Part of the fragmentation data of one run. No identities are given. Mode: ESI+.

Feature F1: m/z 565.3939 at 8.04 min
89.058 (100), 133.085 (89), 188.104 (75), 210.116 (59), 232.130 (53), 177.112 (53), 166.091 (48), 144.076 (46), 439.254 (41), 254.143 (34), 377.217 (27), 562.363 (26), 439.755 (26), 565.391 (25), 276.154 (21), 333.188 (20), 221.136 (19), 561.864 (18), 336.256 (17), 358.272 (17), 85.099 (15), 97.097 (14)

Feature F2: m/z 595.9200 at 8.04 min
595.920 (100), 89.058 (67), 587.405 (60), 133.085 (57), 177.110 (42), 587.909 (39), 254.142 (24), 461.263 (24), 565.396 (23), 232.127 (22), 565.895 (21), 588.410 (20), 210.117 (19), 188.102 (17), 358.275 (17), 276.153 (16), 461.766 (14), 144.077 (14), 333.185 (14), 221.142 (11), 336.759 (11), 569.307 (10)

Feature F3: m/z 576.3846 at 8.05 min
576.385 (100), 573.908 (5), 574.409 (4), 565.393 (3), 133.085 (3), 565.895 (3), 89.058 (2), 177.112 (2), 439.253 (1), 232.131 (1), 188.102 (1), 566.398 (1), 221.139 (1), 210.116 (1), 254.141 (1), 166.091 (1), 144.077 (1), 439.754 (1), 199.126 (1)

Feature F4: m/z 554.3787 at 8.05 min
554.372 (100), 133.085 (7), 89.058 (7), 177.112 (5), 221.140 (3), 543.882 (3), 551.894 (2), 543.380 (2), 155.098 (2), 199.124 (2), 552.393 (2), 417.238 (1), 144.076 (1), 102.065 (1), 166.090 (1), 265.163 (1), 232.130 (1), 124.081 (1), 85.098 (1), 210.116 (1), 243.152 (1), 188.103 (1)

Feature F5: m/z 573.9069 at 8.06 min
573.906 (100), 565.393 (70), 565.895 (52), 133.085 (43), 89.058 (41), 177.111 (29), 439.252 (27), 254.141 (20), 210.118 (15), 232.127 (14), 543.879 (14), 221.136 (14), 166.088 (14), 566.396 (13), 188.103 (13), 543.382 (12), 569.307 (11), 276.155 (11), 85.099 (10), 358.270 (10), 144.076 (10), 439.753 (9)

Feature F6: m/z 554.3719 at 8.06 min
554.372 (100), 543.381 (3), 177.111 (3), 133.085 (3), 89.058 (3), 551.894 (3), 552.396 (2), 543.882 (2), 417.240 (2), 199.125 (1), 188.102 (1), 221.138 (1), 166.090 (1), 155.098 (1), 210.116 (1), 144.077 (1), 232.129 (1), 544.387 (1), 254.142 (1), 417.743 (1), 276.156 (1), 85.099 (1)

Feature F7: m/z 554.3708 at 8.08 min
554.371 (100), 543.883 (3), 551.890 (3), 133.085 (2), 543.384 (2), 89.058 (2), 188.103 (2), 417.239 (2), 552.396 (2), 232.129 (2), 166.091 (1), 177.113 (1), 210.116 (1), 254.141 (1), 417.740 (1), 144.078 (1), 544.388 (1), 85.099 (1), 221.138 (1), 341.341 (1), 276.156 (1), 336.259 (1)

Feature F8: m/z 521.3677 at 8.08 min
89.058 (100), 133.085 (88), 188.104 (88), 166.090 (83), 210.117 (56), 144.077 (55), 232.129 (52), 395.228 (41), 177.112 (29), 85.100 (25), 221.138 (22), 254.144 (21), 521.369 (17), 377.212 (14), 481.264 (14), 395.723 (13), 87.043 (13), 421.245 (11), 384.237 (11), 358.267 (11), 518.334 (11), 314.245 (10)

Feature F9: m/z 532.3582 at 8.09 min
532.358 (100), 521.369 (3), 89.058 (2), 521.869 (2), 133.085 (2), 529.880 (2), 395.227 (2), 177.111 (2), 530.382 (2), 188.103 (1), 232.130 (1), 166.089 (1), 254.141 (1), 210.115 (1), 144.077 (1), 522.373 (1), 395.726 (1), 85.099 (1), 199.126 (1)

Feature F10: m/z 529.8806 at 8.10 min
521.366 (100), 521.869 (93), 395.227 (70), 133.085 (69), 529.883 (66), 188.104 (65), 89.057 (65), 177.111 (55), 166.089 (40), 210.114 (30), 232.129 (24), 254.142 (22), 395.731 (19), 481.257 (19), 144.076 (18), 85.099 (16), 276.153 (15), 341.339 (15), 522.369 (14), 499.359 (12), 525.286 (12), 99.115 (11)

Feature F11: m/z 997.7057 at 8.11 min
997.705 (100), 993.754 (3), 994.753 (1)

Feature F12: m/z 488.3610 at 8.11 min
89.057 (100), 133.085 (93), 177.111 (81), 155.099 (58), 221.139 (41), 85.099 (20), 124.079 (19), 102.066 (17), 199.123 (15), 351.204 (14), 146.092 (12), 243.151 (12), 362.220 (10), 188.103 (9), 178.117 (8), 481.261 (8), 80.053 (8), 477.848 (7), 265.166 (7), 83.083 (7), 477.346 (6), 87.041 (6)

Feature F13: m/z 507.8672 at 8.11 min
499.353 (100), 499.856 (87), 133.084 (83), 373.211 (65), 89.058 (57), 254.142 (57), 166.089 (48), 177.111 (48), 210.115 (47), 373.716 (47), 188.103 (30), 507.868 (29), 232.129 (27), 85.099 (21), 221.141 (19), 351.200 (19), 87.043 (19), 144.078 (18), 276.157 (17), 500.355 (17), 374.225 (14), 298.170 (14)

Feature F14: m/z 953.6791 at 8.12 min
953.679 (100), 949.726 (3), 950.727 (1)

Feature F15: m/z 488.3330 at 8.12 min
488.332 (100), 133.085 (5), 89.058 (4), 177.111 (3), 155.100 (2), 199.125 (2), 351.196 (2), 221.138 (1), 477.339 (1), 102.066 (1), 124.081 (1), 85.100 (1), 99.115 (1), 210.119 (1), 188.103 (1), 254.140 (1), 477.844 (1), 232.126 (1), 481.257 (1), 276.152 (1), 87.041 (1), 265.164 (1)

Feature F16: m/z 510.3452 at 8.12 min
510.345 (100), 89.058 (3), 373.215 (3), 177.112 (2), 499.356 (2), 133.084 (2), 499.857 (2), 188.103 (2), 166.089 (1), 144.079 (1), 232.130 (1), 358.272 (1), 254.142 (1), 276.153 (1), 508.365 (1), 111.118 (1), 507.865 (1), 108.083 (1), 210.116 (1), 155.098 (1), 336.255 (1)

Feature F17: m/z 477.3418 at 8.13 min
89.058 (100), 133.085 (66), 144.077 (58), 166.090 (51), 188.103 (49), 351.197 (49), 177.111 (41), 210.116 (35), 232.128 (34), 377.216 (20), 477.339 (17), 85.098 (17), 254.143 (15), 421.237 (12), 437.241 (12), 333.190 (11), 351.701 (11), 127.147 (10), 221.139 (10), 111.114 (9), 83.084 (8), 253.300 (8)

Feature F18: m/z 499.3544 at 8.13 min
89.058 (100), 133.085 (71), 188.101 (53), 166.090 (53), 210.115 (43), 373.217 (40), 85.098 (26), 177.109 (26), 499.358 (21), 144.078 (21), 221.140 (20), 99.116 (19), 155.100 (18), 254.143 (18), 336.255 (18), 497.369 (17), 496.823 (17), 377.207 (15), 243.155 (15), 362.220 (15), 421.241 (15), 232.131 (14)

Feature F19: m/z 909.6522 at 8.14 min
909.652 (100), 905.702 (2), 906.706 (1)

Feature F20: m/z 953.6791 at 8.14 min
953.679 (100), 949.725 (2), 950.729 (1)

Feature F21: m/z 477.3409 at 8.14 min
89.057 (100), 188.104 (79), 166.090 (78), 144.076 (65), 210.113 (57), 133.085 (50), 177.111 (41), 351.198 (38), 85.100 (36), 232.130 (27), 254.141 (16), 477.345 (16), 102.066 (13), 221.140 (12), 97.099 (12), 155.097 (11), 307.189 (11), 265.167 (11), 336.261 (11), 333.194 (11), 463.251 (11), 351.704 (9)

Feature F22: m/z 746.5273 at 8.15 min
689.518 (100), 117.090 (93), 186.123 (88), 215.145 (88), 244.166 (80), 273.187 (74), 447.291 (73), 505.333 (68), 302.209 (60), 389.254 (56), 563.377 (54), 679.459 (48), 621.417 (47), 175.133 (43), 331.224 (38), 737.505 (38), 233.174 (37), 690.522 (37), 99.079 (34), 302.709 (26), 101.094 (26), 157.103 (26)

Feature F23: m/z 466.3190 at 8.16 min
466.319 (100), 89.058 (3), 133.085 (3), 177.112 (3), 155.099 (2), 188.101 (2), 221.136 (1), 329.198 (1), 463.360 (1), 463.314 (1), 329.686 (1), 80.051 (1), 327.205 (1), 97.099 (1), 340.708 (1), 437.241 (1), 464.364 (1), 113.129 (1), 85.099 (1), 451.358 (1), 455.378 (1), 168.106 (1)

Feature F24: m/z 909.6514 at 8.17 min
909.652 (100), 905.701 (2), 906.700 (1), 907.634 (1)

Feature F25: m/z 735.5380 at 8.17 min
233.175 (100), 175.133 (97), 117.089 (96), 204.154 (60), 137.106 (54), 291.217 (53), 108.085 (49), 166.127 (46), 262.196 (42), 157.122 (39), 115.074 (34), 99.079 (29), 195.148 (29), 87.041 (25), 101.095 (21), 349.259 (17), 425.311 (14), 159.138 (14), 733.543 (13), 320.235 (11), 291.718 (10), 231.159 (10)

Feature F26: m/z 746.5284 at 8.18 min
215.145 (100), 186.124 (95), 244.166 (87), 273.187 (77), 117.090 (62), 302.206 (59), 447.293 (55), 505.333 (54), 621.419 (52), 389.252 (50), 689.519 (46), 563.378 (45), 679.459 (42), 175.132 (40), 115.074 (36), 233.175 (36), 157.121 (31), 737.501 (30), 331.223 (30), 157.103 (28), 206.139 (22), 506.339 (22)

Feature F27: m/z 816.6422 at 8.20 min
816.643 (100), 89.058 (14), 133.085 (12), 799.620 (8), 117.091 (7), 177.113 (7), 184.074 (7), 800.620 (6), 755.587 (4), 273.189 (3), 175.132 (3), 99.079 (3), 419.263 (3), 186.124 (3), 302.207 (3), 709.470 (2), 157.121 (2), 244.167 (2), 593.384 (2), 756.598 (2), 288.195 (2), 651.425 (2)

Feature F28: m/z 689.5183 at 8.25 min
689.518 (100), 686.568 (1)

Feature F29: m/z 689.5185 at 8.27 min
689.518 (100)

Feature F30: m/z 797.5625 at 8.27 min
215.144 (100), 186.123 (99), 117.089 (99), 273.186 (93), 244.167 (86), 175.133 (80), 447.292 (73), 505.334 (62), 157.122 (61), 233.177 (58), 101.094 (58), 208.137 (56), 99.078 (56), 237.159 (54), 389.249 (54), 621.414 (49), 433.277 (49), 302.209 (48), 665.443 (47), 563.375 (44), 793.525 (41), 266.181 (39)

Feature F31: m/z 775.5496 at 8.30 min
186.124 (100), 273.187 (74), 117.089 (69), 175.133 (68), 244.166 (65), 215.146 (63), 302.209 (54), 563.375 (50), 505.335 (48), 679.463 (42), 621.419 (39), 389.251 (38), 447.296 (38), 737.500 (36), 233.175 (35), 331.228 (33), 101.094 (31), 157.103 (28), 503.319 (21), 622.425 (20), 99.080 (19), 564.380 (18)

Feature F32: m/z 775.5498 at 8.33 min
215.145 (100), 273.186 (91), 244.166 (85), 117.090 (80), 186.124 (80), 563.376 (66), 621.418 (66), 505.335 (65), 679.458 (54), 447.294 (53), 302.208 (52), 175.133 (50), 389.254 (43), 331.228 (42), 233.175 (41), 737.501 (37), 99.078 (34), 115.073 (27), 360.249 (25), 157.119 (24), 561.361 (23), 101.095 (23)

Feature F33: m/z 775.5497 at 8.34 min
244.165 (100), 505.334 (86), 215.144 (83), 563.375 (82), 447.294 (78), 273.188 (77), 117.090 (74), 186.123 (72), 621.419 (72), 389.252 (64), 679.458 (64), 175.133 (52), 99.078 (47), 737.504 (46), 302.207 (45), 331.226 (42), 233.173 (36), 445.277 (35), 503.319 (34), 101.094 (31), 115.073 (30), 387.234 (30)

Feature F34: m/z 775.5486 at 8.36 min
215.145 (100), 186.124 (96), 273.186 (93), 117.090 (84), 244.166 (82), 302.208 (80), 175.133 (71), 505.334 (65), 447.294 (57), 99.079 (55), 621.416 (53), 389.253 (53), 233.175 (49), 563.378 (47), 679.461 (41), 101.093 (38), 331.228 (35), 115.074 (35), 157.120 (32), 214.136 (32), 360.250 (32), 387.234 (30)

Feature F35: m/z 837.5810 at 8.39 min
837.575 (100), 835.602 (9), 835.100 (8), 117.090 (8), 233.175 (6), 175.132 (5), 115.074 (4), 291.218 (3), 204.152 (2), 224.166 (2), 108.086 (2), 349.258 (2), 262.193 (2), 137.105 (2), 190.137 (2), 87.041 (2), 99.079 (2), 157.120 (2), 159.138 (2), 273.192 (1), 166.127 (1), 215.161 (1)

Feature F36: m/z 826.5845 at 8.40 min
117.090 (100), 215.143 (80), 244.166 (79), 425.359 (73), 175.132 (60), 273.186 (59), 186.124 (54), 563.375 (52), 99.079 (52), 179.115 (51), 505.333 (49), 233.175 (48), 447.292 (47), 389.255 (46), 331.223 (44), 157.120 (44), 101.094 (43), 302.207 (42), 822.547 (42), 823.055 (41), 621.412 (40), 679.461 (37)

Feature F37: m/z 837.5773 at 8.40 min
837.574 (100), 835.602 (13), 117.089 (8), 835.098 (4), 233.175 (4), 99.080 (3), 166.127 (2), 175.132 (2), 115.072 (2), 204.154 (2), 320.742 (2), 262.198 (2), 137.105 (2), 87.042 (2), 505.335 (2), 101.094 (2), 291.215 (2), 108.085 (2), 834.599 (2), 425.364 (2), 426.354 (1), 621.417 (1)

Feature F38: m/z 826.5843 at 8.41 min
117.090 (100), 244.168 (94), 175.132 (73), 186.123 (69), 273.187 (64), 215.145 (61), 389.252 (53), 447.292 (52), 621.417 (51), 679.460 (48), 101.095 (48), 99.079 (47), 331.226 (46), 505.335 (42), 302.208 (42), 237.159 (42), 823.053 (41), 115.075 (38), 563.372 (38), 266.180 (37), 549.356 (37), 295.198 (37)

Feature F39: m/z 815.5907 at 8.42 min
175.132 (100), 117.089 (73), 233.174 (54), 262.197 (41), 204.153 (40), 137.106 (38), 166.127 (37), 115.073 (36), 291.218 (36), 157.121 (34), 99.078 (34), 184.073 (32), 108.084 (30), 101.095 (27), 195.148 (21), 813.587 (19), 197.144 (17), 176.138 (17), 161.116 (16), 313.234 (16), 255.187 (16), 87.043 (14)

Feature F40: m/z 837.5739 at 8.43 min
837.574 (100), 835.598 (7), 835.096 (6), 175.133 (3), 117.089 (3), 233.176 (2), 834.587 (2), 115.074 (1), 291.219 (1), 157.121 (1), 101.094 (1), 505.328 (1), 215.144 (1), 99.079 (1), 161.117 (1), 219.162 (1), 186.124 (1), 262.197 (1), 679.457 (1), 827.090 (1), 834.088 (1), 447.296 (1)

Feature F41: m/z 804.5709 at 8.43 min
117.089 (100), 505.332 (76), 302.209 (70), 563.370 (63), 215.147 (60), 175.133 (57), 621.420 (55), 186.125 (54), 273.186 (48), 447.296 (45), 244.166 (43), 679.461 (42), 157.120 (42), 331.227 (42), 233.176 (42), 99.079 (39), 184.073 (37), 389.253 (34), 795.547 (33), 737.504 (32), 800.533 (28), 801.554 (22)

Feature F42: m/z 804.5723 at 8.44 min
175.133 (100), 186.125 (94), 117.090 (91), 302.208 (90), 273.186 (83), 244.167 (76), 215.146 (74), 621.420 (63), 505.334 (63), 447.290 (61), 679.459 (60), 563.376 (55), 331.227 (53), 389.252 (49), 737.496 (46), 302.707 (44), 99.078 (39), 360.249 (37), 801.544 (37), 115.074 (32), 795.552 (32), 233.174 (29)

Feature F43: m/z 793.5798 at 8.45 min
233.176 (100), 175.133 (94), 117.089 (81), 291.216 (60), 204.153 (59), 262.195 (57), 166.128 (38), 137.105 (37), 108.086 (34), 195.149 (34), 115.074 (29), 157.122 (29), 791.576 (29), 101.095 (27), 87.043 (26), 99.078 (23), 320.234 (23), 367.269 (16), 349.253 (16), 483.355 (15), 159.137 (15), 291.720 (14)

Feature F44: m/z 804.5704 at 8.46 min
244.166 (100), 273.187 (84), 215.146 (79), 117.090 (73), 186.123 (64), 505.332 (60), 302.209 (59), 447.296 (52), 175.133 (50), 563.375 (48), 331.227 (47), 679.462 (45), 389.256 (42), 621.417 (41), 737.499 (35), 360.249 (32), 233.176 (31), 157.119 (29), 101.095 (28), 795.541 (26), 157.104 (24), 99.080 (23)

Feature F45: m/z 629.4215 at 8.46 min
629.420 (100), 117.090 (14), 186.125 (11), 175.132 (8), 233.178 (7), 108.083 (7), 99.078 (5), 115.073 (5), 137.110 (4), 195.146 (4), 215.144 (4), 447.289 (4), 626.426 (4), 166.127 (3), 116.079 (3), 319.180 (3), 291.221 (3), 245.154 (3), 87.048 (3), 159.125 (3), 377.224 (3), 627.471 (3)

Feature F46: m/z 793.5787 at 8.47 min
233.175 (100), 175.133 (88), 117.090 (66), 262.196 (59), 204.154 (50), 291.217 (48), 108.084 (42), 166.126 (33), 115.074 (33), 137.105 (32), 157.123 (28), 99.078 (27), 349.256 (21), 87.042 (21), 101.095 (19), 320.238 (18), 367.270 (16), 483.354 (16), 195.149 (16), 425.314 (13), 291.719 (13), 159.137 (13)

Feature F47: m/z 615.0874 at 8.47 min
615.079 (100), 117.089 (20), 108.084 (19), 411.362 (12), 611.926 (12), 175.131 (12), 99.078 (12), 137.105 (11), 166.126 (9), 233.171 (9), 447.296 (8), 612.425 (8), 115.075 (8), 613.464 (8), 87.042 (7), 391.228 (6), 449.281 (6), 215.157 (5), 243.160 (5), 89.058 (5), 349.259 (5), 611.421 (5)

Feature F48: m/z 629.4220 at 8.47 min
629.420 (100), 117.090 (13), 108.084 (10), 233.176 (8), 186.122 (7), 157.123 (6), 175.133 (6), 87.041 (5), 101.093 (4), 137.106 (4), 627.447 (4), 447.286 (4), 563.376 (4), 166.131 (4), 389.256 (4), 627.400 (3), 377.241 (3), 564.383 (3), 609.382 (3), 99.079 (3), 621.417 (3), 115.071 (3)

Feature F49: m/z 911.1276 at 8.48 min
911.125 (100), 908.148 (8), 908.655 (8), 909.615 (5), 909.146 (4), 233.177 (4), 907.672 (3), 117.090 (3), 175.137 (3), 215.162 (2), 291.211 (2), 87.042 (2), 331.234 (2), 195.145 (2), 204.150 (2), 349.251 (2), 262.200 (1), 389.249 (1), 549.352 (1), 157.124 (1), 679.471 (1), 311.223 (1)

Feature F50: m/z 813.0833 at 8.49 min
813.087 (100), 175.132 (49), 117.090 (36), 563.380 (32), 447.296 (28), 505.333 (27), 233.173 (27), 115.075 (27), 99.079 (26), 621.415 (25), 302.207 (22), 101.094 (21), 157.119 (18), 244.167 (17), 679.461 (17), 87.040 (16), 320.233 (16), 737.504 (16), 389.248 (16), 795.545 (14), 291.217 (13), 622.419 (13)

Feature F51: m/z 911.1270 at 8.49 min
911.125 (100), 908.144 (9), 909.608 (8), 908.653 (8), 175.133 (7), 909.143 (6), 907.676 (4), 117.088 (4), 233.174 (4), 99.080 (3), 224.169 (2), 291.218 (2), 837.574 (2), 157.123 (2), 108.085 (2), 262.195 (2), 320.239 (1), 815.548 (1), 266.180 (1), 389.248 (1), 115.074 (1), 230.151 (1)

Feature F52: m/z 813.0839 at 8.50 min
813.086 (100), 175.133 (32), 117.089 (26), 233.174 (21), 505.336 (21), 679.462 (20), 809.555 (20), 621.417 (19), 302.209 (18), 101.094 (17), 115.074 (15), 563.373 (15), 447.302 (14), 184.070 (14), 99.079 (13), 349.258 (13), 157.122 (13), 805.574 (12), 291.216 (12), 737.507 (12), 795.544 (12), 137.106 (11)

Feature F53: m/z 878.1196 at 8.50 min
874.584 (100), 302.210 (79), 175.133 (73), 115.074 (66), 505.330 (65), 874.086 (62), 563.371 (56), 331.228 (55), 244.168 (55), 99.077 (49), 273.186 (46), 117.089 (45), 447.286 (44), 709.468 (43), 215.143 (42), 767.508 (42), 266.176 (41), 622.423 (40), 665.440 (39), 101.094 (39), 737.513 (38), 208.133 (36)

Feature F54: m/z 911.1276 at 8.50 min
911.126 (100), 909.616 (10), 908.137 (7), 908.643 (6), 117.091 (5), 175.135 (4), 233.174 (4), 909.139 (4), 907.668 (4), 157.123 (3), 291.217 (2), 331.233 (2), 593.395 (2), 816.072 (2), 447.294 (1), 505.301 (1), 389.249 (1), 101.094 (1), 186.125 (1), 313.199 (1), 505.332 (1), 549.365 (1)

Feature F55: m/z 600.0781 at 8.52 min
108.085 (100), 117.089 (93), 175.131 (60), 505.333 (56), 233.174 (55), 137.106 (54), 99.078 (53), 166.129 (46), 115.073 (43), 215.150 (41), 244.160 (37), 157.104 (31), 291.222 (30), 447.291 (30), 463.288 (30), 273.184 (30), 157.123 (28), 405.263 (26), 563.375 (25), 214.138 (23), 253.847 (23), 429.282 (22)

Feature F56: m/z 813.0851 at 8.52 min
813.082 (100), 117.089 (34), 175.131 (29), 621.419 (22), 679.465 (22), 505.337 (21), 737.508 (19), 447.292 (17), 389.247 (16), 809.552 (16), 99.078 (16), 101.094 (16), 563.379 (15), 233.172 (13), 795.540 (12), 622.425 (12), 302.205 (12), 87.042 (11), 503.324 (11), 115.073 (11), 809.062 (11), 273.189 (10)

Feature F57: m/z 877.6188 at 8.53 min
244.166 (100), 215.144 (91), 874.093 (84), 117.091 (84), 175.132 (83), 302.211 (82), 563.376 (82), 115.073 (73), 331.229 (71), 593.390 (69), 273.184 (69), 477.300 (64), 873.581 (64), 709.476 (64), 621.414 (63), 99.077 (63), 157.122 (61), 101.096 (60), 505.331 (56), 619.406 (54), 233.177 (53), 237.157 (47)

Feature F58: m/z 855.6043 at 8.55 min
851.569 (100), 117.090 (90), 273.185 (90), 852.073 (87), 175.131 (83), 447.292 (83), 621.421 (78), 244.167 (76), 679.460 (75), 115.074 (69), 215.147 (63), 389.250 (60), 852.568 (59), 302.210 (58), 505.333 (58), 186.124 (48), 737.504 (47), 563.373 (46), 795.550 (46), 853.584 (43), 157.117 (40), 781.519 (38)

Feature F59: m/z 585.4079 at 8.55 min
108.084 (100), 117.089 (89), 175.132 (70), 99.079 (67), 137.107 (56), 233.178 (54), 186.125 (46), 81.029 (45), 195.149 (42), 273.188 (39), 215.148 (35), 87.042 (31), 101.095 (29), 195.804 (28), 447.287 (28), 166.126 (28), 115.077 (25), 419.258 (23), 101.077 (23), 157.117 (21), 172.110 (21), 535.335 (21)

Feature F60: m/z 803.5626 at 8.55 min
273.186 (100), 186.123 (93), 117.089 (90), 244.165 (86), 215.144 (86), 800.539 (81), 505.335 (80), 302.208 (75), 801.039 (72), 389.252 (65), 563.378 (61), 621.419 (59), 679.459 (56), 737.502 (55), 175.132 (49), 447.295 (49), 115.075 (49), 185.116 (48), 99.079 (46), 233.174 (45), 331.224 (42), 101.094 (40)
